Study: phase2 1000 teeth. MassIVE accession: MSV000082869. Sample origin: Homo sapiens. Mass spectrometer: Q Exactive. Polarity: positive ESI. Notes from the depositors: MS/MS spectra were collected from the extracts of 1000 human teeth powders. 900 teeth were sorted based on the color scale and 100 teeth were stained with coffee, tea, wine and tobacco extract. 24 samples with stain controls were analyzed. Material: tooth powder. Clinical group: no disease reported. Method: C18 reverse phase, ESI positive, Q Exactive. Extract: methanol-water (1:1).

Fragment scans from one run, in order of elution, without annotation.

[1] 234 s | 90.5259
79.0182(1.000)
88.0234(0.538)

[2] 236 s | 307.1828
113.0599(1.000)
114.0632(0.941)
115.0643(0.495)
116.0674(0.324)

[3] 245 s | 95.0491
93.0700(0.051)
95.0493(1.000)

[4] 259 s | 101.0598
101.0346(0.234)
101.0600(0.521)
101.0713(0.549)
101.0793(1.000)
101.1162(0.054)

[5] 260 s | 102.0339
79.0182(1.000)
84.0446(0.458)
85.0286(0.120)
88.0234(0.407)

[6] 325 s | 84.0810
84.0446(1.000)
84.0811(0.539)

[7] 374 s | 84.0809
82.9752(0.020)
84.0446(1.000)
84.0555(0.166)
84.0810(0.643)

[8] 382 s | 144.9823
100.1122(0.276)
103.9557(0.117)
121.9664(1.000)
144.9824(0.067)

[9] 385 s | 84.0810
82.8562(0.024)
84.0447(1.000)
84.0559(0.189)
84.0810(0.823)

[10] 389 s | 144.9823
100.1123(0.228)
103.9558(0.138)
121.9664(1.000)
144.9825(0.073)

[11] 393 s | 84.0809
84.0447(0.883)
84.0560(0.189)
84.0641(0.131)
84.0811(1.000)

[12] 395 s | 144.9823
100.1122(0.202)
103.9557(0.127)
121.9664(1.000)
144.9824(0.072)

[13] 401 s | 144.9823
100.1122(0.189)
103.9557(0.134)
121.9664(1.000)
144.9824(0.078)

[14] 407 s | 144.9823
100.1122(0.193)
103.9557(0.133)
121.9664(1.000)
144.9824(0.079)

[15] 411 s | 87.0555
84.9607(0.017)
87.0555(1.000)

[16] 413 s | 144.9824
100.1123(0.205)
103.9557(0.130)
121.9664(1.000)
144.9824(0.069)

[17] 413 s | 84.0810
81.0189(0.020)
84.0810(1.000)

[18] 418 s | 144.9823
100.1122(0.211)
103.9557(0.133)
121.9663(1.000)
144.9824(0.084)

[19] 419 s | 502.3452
289.0989(0.057)
345.1620(0.261)
401.2247(1.000)
457.2873(0.457)

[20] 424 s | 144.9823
100.1122(0.216)
103.9557(0.134)
121.9664(1.000)
144.9824(0.082)

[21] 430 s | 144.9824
100.1123(0.183)
103.9558(0.131)
121.9664(1.000)
144.9824(0.081)

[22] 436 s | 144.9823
100.1122(0.179)
103.9557(0.136)
121.9663(1.000)
144.9823(0.080)

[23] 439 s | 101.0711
84.0447(0.029)
101.0712(1.000)

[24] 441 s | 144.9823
100.1122(0.192)
103.9557(0.127)
121.9663(1.000)
144.9824(0.077)

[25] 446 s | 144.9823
100.1122(0.207)
103.9557(0.138)
121.9663(1.000)
144.9823(0.079)

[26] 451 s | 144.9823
100.1123(0.198)
103.9558(0.119)
121.9664(1.000)
144.9824(0.071)

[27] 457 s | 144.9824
100.1123(0.176)
103.9557(0.113)
121.9664(1.000)
144.9826(0.078)

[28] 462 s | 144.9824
100.1123(0.131)
103.9559(0.129)
121.9665(1.000)
144.9823(0.078)

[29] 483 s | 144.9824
100.1124(0.105)
103.9558(0.147)
121.9665(1.000)
144.9829(0.093)

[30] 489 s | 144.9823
100.1124(0.140)
103.9558(0.119)
121.9664(1.000)
144.9821(0.079)
